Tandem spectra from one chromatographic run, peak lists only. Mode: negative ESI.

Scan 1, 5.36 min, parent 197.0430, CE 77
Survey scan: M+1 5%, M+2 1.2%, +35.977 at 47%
61.988 100
76.970 5
134.048 3
178.984 9

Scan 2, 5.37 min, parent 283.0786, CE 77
59.014 91
61.988 100
99.016 5
101.914 5
126.923 5
157.036 13
201.026 87
216.788 5
249.812 5
272.898 5

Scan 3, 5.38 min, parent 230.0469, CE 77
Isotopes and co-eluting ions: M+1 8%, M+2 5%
59.014 6
61.988 4
100.041 4
148.044 100

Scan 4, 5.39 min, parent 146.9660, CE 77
46.996 7
61.988 100

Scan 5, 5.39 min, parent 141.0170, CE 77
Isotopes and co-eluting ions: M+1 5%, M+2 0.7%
59.014 100

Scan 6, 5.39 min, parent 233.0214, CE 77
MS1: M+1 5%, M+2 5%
61.988 100
97.066 10

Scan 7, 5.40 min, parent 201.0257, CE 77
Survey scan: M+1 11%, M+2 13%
59.014 100
157.036 7
159.015 4
201.026 13

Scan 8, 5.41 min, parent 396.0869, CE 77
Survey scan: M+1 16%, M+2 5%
61.988 100

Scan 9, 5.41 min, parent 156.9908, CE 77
59.014 100
112.923 13

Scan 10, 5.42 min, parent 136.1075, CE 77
66.010 1
108.046 1
109.942 1
136.108 100

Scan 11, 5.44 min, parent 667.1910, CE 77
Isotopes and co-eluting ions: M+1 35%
102.034 40
124.154 36
153.121 35
157.077 100

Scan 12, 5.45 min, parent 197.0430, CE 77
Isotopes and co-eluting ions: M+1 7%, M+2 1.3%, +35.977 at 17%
61.988 100
76.970 5
126.056 3
154.948 3
178.984 13

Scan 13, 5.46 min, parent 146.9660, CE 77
45.993 3
61.988 100

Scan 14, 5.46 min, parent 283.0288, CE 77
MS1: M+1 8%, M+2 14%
59.014 100
61.988 31
127.071 3
157.036 12
201.026 95

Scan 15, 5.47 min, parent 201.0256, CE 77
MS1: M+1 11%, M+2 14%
59.014 100
157.036 6
201.026 12

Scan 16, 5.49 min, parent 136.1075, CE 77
66.010 2
93.046 1
108.046 1
109.942 1
136.108 100

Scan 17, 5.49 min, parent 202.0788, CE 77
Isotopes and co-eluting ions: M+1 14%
59.014 100
61.988 9
121.089 3
159.033 6
174.993 6

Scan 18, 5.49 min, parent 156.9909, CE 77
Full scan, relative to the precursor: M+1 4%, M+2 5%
59.014 100
112.923 14

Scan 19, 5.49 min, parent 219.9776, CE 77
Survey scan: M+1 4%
59.014 5
61.988 100

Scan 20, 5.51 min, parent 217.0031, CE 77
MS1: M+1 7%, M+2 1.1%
59.014 100
174.992 28
217.003 19

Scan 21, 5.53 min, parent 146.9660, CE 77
61.988 100

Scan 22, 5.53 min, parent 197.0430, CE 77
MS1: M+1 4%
61.988 100
76.970 6
126.056 5
178.984 14

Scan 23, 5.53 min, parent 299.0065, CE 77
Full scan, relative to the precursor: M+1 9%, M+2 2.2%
59.014 83
61.988 5
174.992 29
201.026 6
217.003 100

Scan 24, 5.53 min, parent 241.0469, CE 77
61.988 100

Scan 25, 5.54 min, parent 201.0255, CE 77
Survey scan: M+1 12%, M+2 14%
59.014 100
157.036 6
201.025 12

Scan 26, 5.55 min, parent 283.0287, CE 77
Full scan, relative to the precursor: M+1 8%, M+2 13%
59.014 100
61.988 28
76.970 15
79.957 17
117.004 9
118.980 10
124.008 20
125.011 10
135.945 13
138.988 16
162.988 11
201.025 94
204.998 9
223.009 12

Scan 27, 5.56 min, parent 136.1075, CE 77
66.010 2
108.046 2
109.942 1
136.108 100

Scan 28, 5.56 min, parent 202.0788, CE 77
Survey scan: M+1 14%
59.014 100
61.988 4
159.034 5
174.993 5

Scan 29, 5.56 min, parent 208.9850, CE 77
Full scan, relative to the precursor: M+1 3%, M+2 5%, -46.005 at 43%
61.988 51
79.957 30
124.007 100

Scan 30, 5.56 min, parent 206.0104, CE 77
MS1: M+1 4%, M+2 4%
79.957 35
124.007 100

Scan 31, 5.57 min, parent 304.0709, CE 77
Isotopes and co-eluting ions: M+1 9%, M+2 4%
79.957 32
124.007 100

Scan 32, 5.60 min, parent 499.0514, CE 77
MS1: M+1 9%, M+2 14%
79.957 38
124.007 100
249.022 9

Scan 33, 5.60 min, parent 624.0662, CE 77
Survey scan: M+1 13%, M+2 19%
79.957 48
124.007 100
249.022 30

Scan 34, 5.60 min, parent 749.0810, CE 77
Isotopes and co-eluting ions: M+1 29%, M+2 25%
79.957 52
124.007 100
249.022 66

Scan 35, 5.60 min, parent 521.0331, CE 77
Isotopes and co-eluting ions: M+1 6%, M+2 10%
79.957 55
124.007 100
271.004 43

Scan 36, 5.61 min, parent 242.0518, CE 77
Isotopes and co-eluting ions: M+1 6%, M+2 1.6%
61.988 100

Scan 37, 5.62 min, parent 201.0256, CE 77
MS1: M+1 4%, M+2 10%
59.014 100
157.036 5
201.026 12

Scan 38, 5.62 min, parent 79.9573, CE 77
79.957 100

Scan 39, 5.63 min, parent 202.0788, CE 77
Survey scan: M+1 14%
56.953 5
59.014 100
121.089 91
147.952 6
159.835 6
174.993 7

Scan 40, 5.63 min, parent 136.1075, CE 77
66.010 2
75.009 2
76.012 1
79.957 1
94.981 1
108.046 2
109.942 2
136.108 100

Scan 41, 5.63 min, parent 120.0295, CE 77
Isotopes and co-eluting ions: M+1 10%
57.026 7
58.029 5
75.036 92
76.040 100
79.957 65
120.029 14

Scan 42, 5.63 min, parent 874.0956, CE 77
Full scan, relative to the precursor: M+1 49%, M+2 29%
124.007 100
125.011 5
224.871 4
249.022 36
250.025 5
271.004 9
446.323 3
763.056 4
797.366 4
835.312 4

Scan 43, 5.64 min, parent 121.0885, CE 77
121.089 100

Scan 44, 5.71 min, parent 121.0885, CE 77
76.040 2
121.089 100

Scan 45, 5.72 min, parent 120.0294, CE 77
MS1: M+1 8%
57.026 6
58.029 7
75.036 100
76.040 100
120.029 14

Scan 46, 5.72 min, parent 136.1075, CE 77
66.010 3
75.009 2
76.012 2
108.046 3
109.942 3
136.108 100

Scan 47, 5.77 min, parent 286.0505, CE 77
111.020 100

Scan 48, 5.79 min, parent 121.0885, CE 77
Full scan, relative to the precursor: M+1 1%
76.040 2
121.089 100

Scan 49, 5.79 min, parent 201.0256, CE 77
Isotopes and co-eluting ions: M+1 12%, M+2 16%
59.014 100
157.035 6
201.026 11

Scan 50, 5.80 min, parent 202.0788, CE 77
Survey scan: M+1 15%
59.014 100
60.017 5
61.018 4
61.989 10
68.057 3
102.933 3
121.089 76
145.887 3
159.034 6

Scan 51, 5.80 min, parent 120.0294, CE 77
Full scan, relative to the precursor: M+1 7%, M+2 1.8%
57.026 7
58.029 10
61.988 18
75.036 100
76.040 100
79.957 5
120.029 15

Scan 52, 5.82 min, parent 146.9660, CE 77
45.993 3
61.988 100

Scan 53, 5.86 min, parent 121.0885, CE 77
76.040 1
121.089 100

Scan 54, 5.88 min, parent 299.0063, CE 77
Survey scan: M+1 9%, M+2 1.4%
59.014 85
61.988 3
174.992 28
217.003 100

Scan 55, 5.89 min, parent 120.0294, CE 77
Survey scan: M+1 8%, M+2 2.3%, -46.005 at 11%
45.026 4
57.026 6
58.029 5
61.988 31
75.036 100
76.040 94
79.958 4
120.029 11

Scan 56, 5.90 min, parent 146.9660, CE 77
61.988 100

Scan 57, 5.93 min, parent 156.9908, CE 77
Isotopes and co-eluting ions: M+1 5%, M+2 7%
59.014 100

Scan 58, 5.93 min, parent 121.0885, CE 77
121.030 7
121.089 100

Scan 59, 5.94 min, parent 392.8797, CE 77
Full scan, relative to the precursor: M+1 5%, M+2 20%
59.014 100
156.991 19

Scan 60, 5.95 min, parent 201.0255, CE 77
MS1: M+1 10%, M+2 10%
59.014 100
157.036 6
201.026 12

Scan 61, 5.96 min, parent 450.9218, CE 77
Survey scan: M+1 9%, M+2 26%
59.014 100
156.991 54

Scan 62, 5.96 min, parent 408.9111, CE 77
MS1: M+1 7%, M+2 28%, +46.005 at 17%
59.014 100
156.991 35

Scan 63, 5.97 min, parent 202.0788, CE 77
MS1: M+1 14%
59.014 100
82.926 5
121.089 10
158.180 5

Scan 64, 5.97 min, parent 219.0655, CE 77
59.014 5
121.089 100

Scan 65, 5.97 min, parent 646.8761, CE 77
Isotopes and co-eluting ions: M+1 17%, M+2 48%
156.991 100

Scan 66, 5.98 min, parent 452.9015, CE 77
59.014 100
156.991 40
158.989 11

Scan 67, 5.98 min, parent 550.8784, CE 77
59.014 100
156.991 100
158.989 19

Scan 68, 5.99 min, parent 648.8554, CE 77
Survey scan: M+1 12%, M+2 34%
132.982 4
156.991 100
158.989 12
256.939 4
294.904 6

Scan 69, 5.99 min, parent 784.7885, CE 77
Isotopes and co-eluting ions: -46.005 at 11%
156.991 100
236.861 13
238.859 5
294.903 81
334.838 6
336.837 3
392.880 41

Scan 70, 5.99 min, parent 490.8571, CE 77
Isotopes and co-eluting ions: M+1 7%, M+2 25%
59.014 100
156.991 41
294.903 6

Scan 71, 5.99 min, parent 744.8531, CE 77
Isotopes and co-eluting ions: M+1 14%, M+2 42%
156.991 100
158.989 8
252.893 4
254.891 3
294.903 12
296.901 10
350.869 11
352.867 10
392.879 4
394.878 3

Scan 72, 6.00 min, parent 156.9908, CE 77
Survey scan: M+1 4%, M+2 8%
59.014 100

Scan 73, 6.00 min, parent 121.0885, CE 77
121.030 11
121.089 100

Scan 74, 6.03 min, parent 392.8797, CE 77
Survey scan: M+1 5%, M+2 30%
59.014 100
156.991 20
238.859 5

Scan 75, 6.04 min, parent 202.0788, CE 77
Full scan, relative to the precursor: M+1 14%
45.984 5
46.901 5
59.014 100
138.989 5
143.931 5
159.033 10
176.095 5

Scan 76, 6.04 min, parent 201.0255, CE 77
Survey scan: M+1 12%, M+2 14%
59.014 100
157.036 6
201.026 12

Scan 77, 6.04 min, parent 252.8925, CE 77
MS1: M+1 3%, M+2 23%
59.014 100

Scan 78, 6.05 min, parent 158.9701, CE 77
59.014 100
61.018 5

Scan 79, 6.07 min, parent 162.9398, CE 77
45.994 6
61.988 100
68.025 4
118.993 47

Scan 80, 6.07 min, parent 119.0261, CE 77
57.026 8
61.988 10
75.036 100
76.040 96
77.970 8
79.958 11
113.008 6

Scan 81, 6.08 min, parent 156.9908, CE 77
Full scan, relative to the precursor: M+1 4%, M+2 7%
59.014 100

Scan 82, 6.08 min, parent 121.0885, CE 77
76.040 1
121.089 100

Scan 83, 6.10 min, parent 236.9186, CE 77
59.014 100
59.985 9
72.970 12
87.009 4
95.986 4
99.006 6
99.926 4
116.929 18
130.939 6
194.982 3

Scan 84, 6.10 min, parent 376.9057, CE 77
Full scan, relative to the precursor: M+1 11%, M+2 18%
59.014 100
61.988 3
99.006 4
141.017 42
156.991 7
180.952 3

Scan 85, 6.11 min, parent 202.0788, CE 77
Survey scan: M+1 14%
49.907 5
59.014 100
61.018 4
61.988 29
96.033 3
121.089 6
168.836 4
196.132 4

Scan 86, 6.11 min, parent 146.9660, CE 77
61.988 100

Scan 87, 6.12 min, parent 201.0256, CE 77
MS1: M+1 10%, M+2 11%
59.014 100
157.036 6
201.025 13

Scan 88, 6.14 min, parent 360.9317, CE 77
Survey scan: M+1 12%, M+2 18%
59.014 100
141.017 67
164.978 4
204.914 3
262.956 5

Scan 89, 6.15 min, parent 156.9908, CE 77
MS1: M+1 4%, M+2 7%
59.014 100

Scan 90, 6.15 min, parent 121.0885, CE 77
76.039 1
121.089 100

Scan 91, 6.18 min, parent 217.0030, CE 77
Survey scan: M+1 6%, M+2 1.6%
59.014 100
174.992 25
217.003 17

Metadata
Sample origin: Mus musculus
Mass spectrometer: Thermo orbitrap exploris 240
Time: 6 h
Genotype: MBC knockout
Treatment: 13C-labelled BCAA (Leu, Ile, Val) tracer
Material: differentiated brown adipocytes
Sample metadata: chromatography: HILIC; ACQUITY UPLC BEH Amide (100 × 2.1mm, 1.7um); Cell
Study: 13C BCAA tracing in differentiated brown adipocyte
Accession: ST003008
